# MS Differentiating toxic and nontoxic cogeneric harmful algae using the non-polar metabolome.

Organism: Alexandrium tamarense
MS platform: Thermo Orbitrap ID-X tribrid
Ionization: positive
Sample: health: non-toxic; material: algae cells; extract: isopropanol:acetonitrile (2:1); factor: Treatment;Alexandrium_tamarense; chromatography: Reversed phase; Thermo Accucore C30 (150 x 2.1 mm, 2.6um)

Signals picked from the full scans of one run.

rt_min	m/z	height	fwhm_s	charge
5.26	681.468	5.1e5	6	1
5.26	1010.708	4.9e5	3	-
5.26	289.216	4.2e5	3	-
5.26	977.600	4.0e5	4	1
5.26	562.483	3.5e5	6	1
5.27	573.488	2.1e6	4	1
5.27	313.274	7.0e5	4	-
5.27	335.258	6.3e5	4	1
5.27	1199.016	3.9e5	3	1
5.28	792.575	7.8e5	6	1
5.28	1545.087	7.3e5	4	1
5.28	982.627	5.7e5	7	1
5.28	652.532	4.2e5	4	1
5.29	1500.029	1.7e6	3	1
5.29	1815.213	6.5e5	4	1
5.29	635.544	5.0e5	2	-
5.29	173.449	4.5e5	7	-
5.29	1587.134	3.8e5	4	1
5.30	954.595	1.3e6	7	1
5.30	999.643	7.0e5	8	-
5.30	933.516	6.3e5	6	1
5.30	1482.018	5.5e5	4	1
5.31	800.604	2.7e6	2	1
5.31	894.528	1.7e6	4	1
5.31	814.619	9.4e5	3	-
5.31	772.572	8.1e5	4	-
5.31	887.569	6.0e5	7	1
5.31	966.682	4.5e5	14	1
5.32	1906.175	1.1e6	5	1
5.32	1840.050	1.1e6	4	1
5.32	1905.172	5.8e5	6	-
5.32	515.413	3.9e5	4	-
5.32	1863.125	3.4e5	4	1
5.32	1919.189	3.4e5	4	1
5.33	634.541	1.9e6	4	1
5.33	532.439	6.8e5	5	1
5.33	934.520	6.7e5	5	1
5.33	659.572	6.4e5	5	1
5.33	928.723	5.5e5	8	1
5.33	951.690	5.4e5	9	1
5.33	999.507	3.9e5	6	1
5.33	1246.872	3.8e5	5	1
5.34	1727.121	1.2e6	4	1
5.34	1012.664	1.1e6	4	-
5.34	1088.834	6.9e5	4	1
5.36	998.648	1.9e6	3	-
5.36	950.687	6.7e5	14	-
5.36	840.573	4.4e5	6	1
5.37	1572.026	2.0e6	3	1
5.37	1550.044	5.3e5	3	1
5.37	1013.659	4.2e5	7	-
5.37	546.525	4.0e5	3	1
5.37	564.535	9.9e5	5	1
5.37	1595.102	5.1e5	3	1
5.37	1532.034	4.2e5	3	1
5.37	1834.061	3.3e5	5	-
5.38	760.588	2.3e6	4	1
5.38	526.519	1.9e6	4	1
5.39	756.635	1.9e6	5	1
5.39	679.470	1.2e6	6	1
5.39	1299.047	9.5e5	4	-
5.39	685.551	6.2e5	4	1
5.39	731.484	5.6e5	7	-
5.39	173.448	4.6e5	12	-
5.39	742.634	3.3e5	3	1
5.39	613.624	3.2e5	5	-
5.40	313.274	2.6e6	5	-
5.40	623.504	1.9e6	4	1
5.40	1014.642	6.7e5	2	1
5.40	1835.064	3.8e5	5	1
5.42	1566.039	1.5e6	4	1
5.42	1300.051	9.1e5	4	1
5.42	632.525	6.3e5	6	1
5.42	385.274	4.3e5	6	-
5.42	1611.097	3.3e5	4	1
5.43	1850.057	1.5e6	3	1
5.43	1588.021	8.8e5	4	1
5.43	970.590	6.9e5	4	1
5.43	314.277	6.0e5	5	-
5.43	909.522	4.7e5	4	-
5.43	702.548	4.7e5	6	-
5.43	1653.143	4.3e5	3	1
5.43	311.237	3.6e5	7	-
5.44	947.514	1.9e6	6	1
5.44	948.671	7.9e5	10	1
5.44	868.535	6.9e5	4	1
5.44	782.593	5.8e5	4	1
5.44	881.543	4.0e5	6	1
5.44	173.449	4.0e5	4	-
5.45	779.564	1.2e6	5	1
5.45	923.517	4.5e5	5	-
5.45	742.635	3.5e5	4	-
5.45	728.619	3.3e5	7	-
5.46	923.553	1.6e6	4	1
5.46	667.530	8.0e5	4	1
5.46	339.289	4.8e5	4	1
5.46	1593.058	3.5e5	3	1
5.47	1330.018	1.4e6	4	1
5.47	945.535	5.9e5	4	1
5.47	939.548	3.3e5	7	1
5.48	452.483	1.8e6	7	1
5.48	719.630	6.4e5	5	1
5.48	1024.674	5.0e5	4	1
5.48	1356.034	4.6e5	4	1
5.48	887.680	3.8e5	5	1
5.48	539.587	3.4e5	7	1
5.48	712.588	2.6e6	5	1
5.48	589.567	4.3e5	5	1
5.48	914.708	3.4e5	4	1
5.48	705.486	3.4e5	5	1
5.49	690.687	3.6e5	5	1
5.50	478.389	1.9e6	14	-
5.50	838.634	1.5e6	4	1
5.50	956.755	7.4e5	4	1
5.50	886.677	6.3e5	4	-
5.50	970.771	4.4e5	4	1
5.50	1012.724	3.9e5	4	1
5.50	437.345	3.9e5	11	-
5.51	593.457	3.1e6	4	1
5.51	815.559	2.3e6	4	1
5.51	1082.802	4.6e5	6	1
5.51	1096.818	4.4e5	4	1
5.51	676.672	3.5e5	6	1
5.52	638.514	9.4e5	5	1
5.53	615.438	1.4e6	5	1
5.53	479.392	5.5e5	11	-
5.54	478.498	4.6e5	5	1
5.57	393.298	4.0e5	9	1
5.59	864.714	3.3e5	4	1
5.60	945.535	3.9e5	6	-
5.60	1010.658	3.9e5	4	1
5.61	413.266	9.3e5	9	-
5.61	563.465	1.2e6	3	1
5.61	1103.940	8.6e5	3	1
5.61	583.633	7.6e5	2	-
5.62	558.509	3.9e5	6	1
5.64	1129.955	7.2e5	3	1
5.64	483.516	4.8e5	3	-
5.65	998.667	8.7e5	6	1
5.65	1816.387	4.9e5	4	1
5.66	898.657	3.6e5	6	-
5.66	931.181	3.6e5	4	-
5.67	1497.170	7.7e5	4	1
5.67	549.488	6.8e5	4	1
5.68	1155.971	1.5e6	4	1
5.68	673.588	6.5e5	5	1
5.68	879.600	5.8e5	5	1
5.68	173.448	4.8e5	6	-
5.68	1069.982	4.5e5	4	1
5.68	948.671	4.4e5	7	-
5.68	554.598	3.7e5	8	-
5.68	1042.791	3.5e5	3	1
5.69	589.480	2.6e6	6	1
5.69	928.723	5.7e5	6	1
5.69	962.011	4.7e5	6	1
5.69	525.547	3.7e5	5	1
5.70	832.606	5.5e5	4	1
5.71	715.527	1.6e6	4	1
5.71	526.567	9.1e5	7	1
5.71	608.645	6.4e5	4	1
5.71	738.603	5.5e5	4	1
5.71	926.572	5.2e5	5	1
5.71	925.568	4.6e5	4	-
5.71	695.570	4.2e5	4	1
5.71	871.787	4.2e5	4	1
5.72	507.525	1.5e6	4	1
5.72	634.541	9.3e5	4	1
5.72	594.630	8.5e5	3	1
5.72	503.491	8.2e5	7	1
5.72	974.539	3.8e5	3	1
5.72	718.646	3.4e5	4	-
5.72	1072.817	1.1e6	5	1
5.72	665.533	4.9e5	3	1
5.72	639.496	3.6e5	4	1
5.72	688.588	3.5e5	6	1
5.73	755.591	2.1e6	4	1
5.73	1058.802	1.8e6	4	1
5.73	988.724	1.8e6	5	1
5.73	778.667	1.1e6	4	1
5.73	665.512	9.1e5	4	1
5.73	1016.755	8.1e5	4	1
5.73	950.637	5.4e5	5	1
5.73	993.679	4.3e5	4	1
5.73	848.640	3.7e5	4	1
5.74	733.609	2.5e6	5	1
5.74	936.622	1.0e6	5	1
5.74	820.714	9.8e5	4	1
5.74	834.730	5.6e5	4	1
5.74	1420.050	4.9e5	4	1
5.74	950.687	3.7e5	6	1
5.76	938.541	2.5e6	4	-
5.76	766.577	1.5e6	7	1
5.76	1878.088	5.6e5	4	1
5.76	794.609	3.6e5	7	-
5.77	961.530	2.1e6	5	1
5.77	1029.654	3.8e5	6	1
5.78	771.533	3.6e5	7	1
5.79	800.604	6.2e5	2	-
5.79	814.619	4.8e5	2	1
5.81	1038.739	2.6e6	5	1
5.81	1122.833	2.5e6	5	1
5.81	1066.770	1.7e6	4	1
5.81	1043.695	9.1e5	4	1
5.82	566.551	2.1e6	5	1
5.82	588.533	7.6e5	4	1
5.82	548.540	6.9e5	6	1
5.82	653.656	4.1e5	4	1
5.84	806.591	4.8e5	6	1
5.85	758.222	1.8e6	5	1
5.86	523.472	4.4e5	4	1
5.86	568.530	3.7e5	5	1
5.87	1208.003	6.7e5	4	1
5.87	984.606	5.4e5	4	1
5.88	615.496	2.4e6	4	1
5.88	575.503	4.6e5	4	1
5.89	974.539	8.4e5	5	1
5.89	416.373	4.2e5	49	-
5.89	594.630	3.7e5	4	1
5.89	507.525	3.5e5	6	1
5.93	636.556	3.3e5	5	1
5.97	762.603	4.6e5	4	1
5.99	958.771	1.7e6	4	1
5.99	972.786	1.0e6	4	1
5.99	888.693	8.3e5	4	1
5.99	916.724	7.3e5	4	1
5.99	893.648	6.0e5	4	1
6.01	950.577	1.2e6	2	-
6.03	891.527	5.8e5	5	1
6.04	1038.689	5.3e5	5	1
6.04	1052.705	3.2e5	4	1
6.05	951.584	1.2e6	5	1
6.05	973.566	1.2e6	5	1
6.07	1084.839	6.2e5	4	1
6.08	966.739	1.0e6	6	1
6.09	1008.786	2.7e6	6	1
6.09	1022.802	1.8e6	6	1
6.09	938.708	1.4e6	6	1
6.09	943.663	7.8e5	6	1
6.09	393.298	3.6e5	23	-
6.13	646.577	4.7e5	5	1
6.14	590.548	2.2e6	4	1
6.14	655.671	7.5e5	4	1
6.14	669.687	5.0e5	4	1
6.14	709.586	4.2e5	5	1
6.14	613.624	3.3e5	4	1
6.15	774.709	3.5e5	4	1
6.17	687.604	6.8e5	5	1
6.18	666.687	2.3e6	6	1
6.18	766.577	3.9e5	5	1
6.18	973.566	3.5e5	5	-
6.19	966.572	2.7e6	6	-
6.19	652.672	2.2e6	6	1
6.19	989.561	2.2e6	5	1
6.19	891.527	1.0e6	4	1
6.19	1934.151	7.8e5	3	1
6.19	610.625	7.2e5	6	1
6.19	820.607	4.4e5	4	1
6.19	1082.715	3.5e5	5	1
6.20	907.522	1.5e6	4	1
6.21	1432.833	3.9e5	4	1
6.21	1057.549	3.4e5	6	-
6.21	1116.771	3.4e5	4	1
6.21	636.556	3.3e5	5	1
6.21	950.687	3.2e5	4	1
6.22	830.687	5.4e5	4	1
6.22	882.551	4.2e5	5	-
6.22	844.703	4.1e5	4	1
6.22	883.555	4.1e5	4	1
6.22	760.609	4.1e5	4	1
6.28	1060.818	8.5e5	4	1
6.28	1074.833	4.9e5	5	1
6.28	990.739	4.9e5	4	1
6.28	1018.771	3.4e5	4	1
6.31	925.488	1.1e6	4	1
6.31	1030.603	4.9e5	4	1
6.32	959.494	1.5e6	4	1
6.32	965.481	4.8e5	5	1
6.32	1015.792	3.3e5	4	1
6.33	984.786	1.1e6	4	1
6.33	880.703	6.8e5	5	1
6.33	914.708	6.1e5	4	1
6.33	810.625	4.6e5	4	1
6.33	942.739	4.3e5	4	1
6.33	894.718	4.2e5	5	1
6.33	919.664	4.1e5	4	1
6.33	1086.833	3.9e5	4	1
6.33	686.572	3.0e6	6	1
6.33	644.561	1.1e6	4	1
6.33	691.527	9.7e5	5	1
6.33	908.755	9.5e5	4	1
6.33	998.802	6.5e5	4	1
6.33	922.771	5.5e5	4	1
6.33	838.677	5.1e5	4	1
6.33	866.708	3.7e5	4	1
6.35	900.729	7.6e5	4	1
6.35	1008.786	5.5e5	4	1
6.35	649.517	4.9e5	4	1
6.35	590.551	4.3e5	4	1
6.35	677.656	4.3e5	4	1
6.36	1210.943	3.6e5	4	1
6.37	480.514	9.6e5	6	1
6.37	1022.802	3.3e5	4	1
6.38	1554.106	7.8e5	4	1
6.38	830.687	3.8e5	5	1
6.38	938.708	3.7e5	4	1
6.38	844.703	3.6e5	4	1
6.38	1136.849	3.2e5	6	1
6.40	883.585	2.5e6	4	1
6.40	1166.787	1.5e6	4	1
6.40	962.723	6.4e5	4	1
6.41	948.708	1.2e6	4	1
6.41	866.630	7.7e5	4	1
6.41	905.640	5.0e5	4	-
6.41	892.745	4.2e5	4	1
6.42	1068.700	3.1e6	4	1
6.42	966.572	1.2e6	4	-
6.42	989.561	1.1e6	4	1
6.42	907.522	6.2e5	4	1
6.42	1070.823	5.0e5	4	1
6.43	911.745	9.7e5	4	1
6.43	1092.738	9.7e5	4	1
6.43	952.703	5.5e5	4	1
6.43	506.529	4.1e5	4	1
6.44	876.729	4.6e5	3	1
6.44	1264.932	3.6e5	4	1
6.44	788.724	8.4e5	3	1
6.44	832.241	7.3e5	4	1
6.44	697.585	3.7e5	4	1
6.45	1160.002	2.0e6	3	1
6.45	723.601	1.5e6	4	1
6.45	413.266	1.1e6	20	-
6.45	854.630	8.7e5	4	1
6.45	872.698	7.5e5	5	1
6.45	746.677	5.5e5	4	1
6.45	1280.882	4.7e5	4	1
6.45	675.604	4.3e5	4	1
6.45	659.483	4.2e5	4	1
6.45	1380.913	4.0e5	4	1
6.45	877.653	3.6e5	4	-
6.45	810.625	3.4e5	6	1
6.46	591.496	2.7e6	3	1
6.46	701.619	2.0e6	4	1
6.46	586.541	1.3e6	4	1
6.46	1094.754	8.2e5	4	1
6.46	551.503	4.2e5	3	1
6.46	1007.753	3.4e5	12	-
6.47	436.342	1.2e6	48	-
6.47	1066.755	8.5e5	4	1
6.47	960.786	7.2e5	4	1
6.47	890.708	6.9e5	3	1
6.47	1147.909	6.5e5	3	1
6.47	974.802	4.3e5	3	1
6.47	1474.953	4.2e5	3	1
6.47	878.687	3.6e5	6	-
6.47	1142.953	3.4e5	3	1
6.48	1186.018	1.9e6	3	1
6.49	617.512	3.0e6	4	1
6.49	610.661	3.0e6	4	1
6.49	1212.034	1.5e6	4	1
6.49	986.802	7.5e5	4	1
6.49	1000.817	5.8e5	3	-
6.49	577.519	5.6e5	4	1
6.49	917.728	4.7e5	4	-
6.49	685.499	4.3e5	3	-
6.49	928.672	3.7e5	8	-
6.49	554.598	3.2e5	4	1
6.50	743.559	1.9e6	4	1
6.50	923.717	6.6e5	10	1
6.50	766.634	5.0e5	3	1
6.50	849.662	4.0e5	4	1
6.52	535.556	9.3e5	4	1
6.52	636.677	4.8e5	4	1
6.52	622.661	4.8e5	4	1
6.53	688.609	4.9e5	3	-
6.53	173.448	4.0e5	8	-
6.53	693.564	3.8e5	4	-
6.53	736.609	3.6e5	4	1
6.53	1304.881	3.3e5	3	1
6.53	925.732	3.3e5	7	-
6.54	895.621	1.8e6	3	1
6.54	764.619	1.1e6	4	1
6.54	848.719	3.4e5	4	-
6.55	856.703	1.2e6	4	1
6.55	918.698	8.4e5	3	1
6.55	861.658	5.9e5	4	1
6.55	662.572	5.3e5	3	1
6.56	1144.769	4.9e5	3	1
6.56	1355.805	4.6e5	4	1
6.56	840.672	3.6e5	3	-
6.56	879.600	3.9e5	3	-
6.57	964.739	2.8e6	3	1
6.57	1121.726	6.6e5	4	1
6.57	1004.734	5.4e5	4	1
6.57	1034.802	4.0e5	4	-
6.57	934.749	3.8e5	7	1
6.58	826.713	1.7e6	3	1
6.58	907.656	1.7e6	3	1
6.58	868.645	1.1e6	3	1
6.58	852.671	7.6e5	4	1
6.58	901.574	5.4e5	4	1
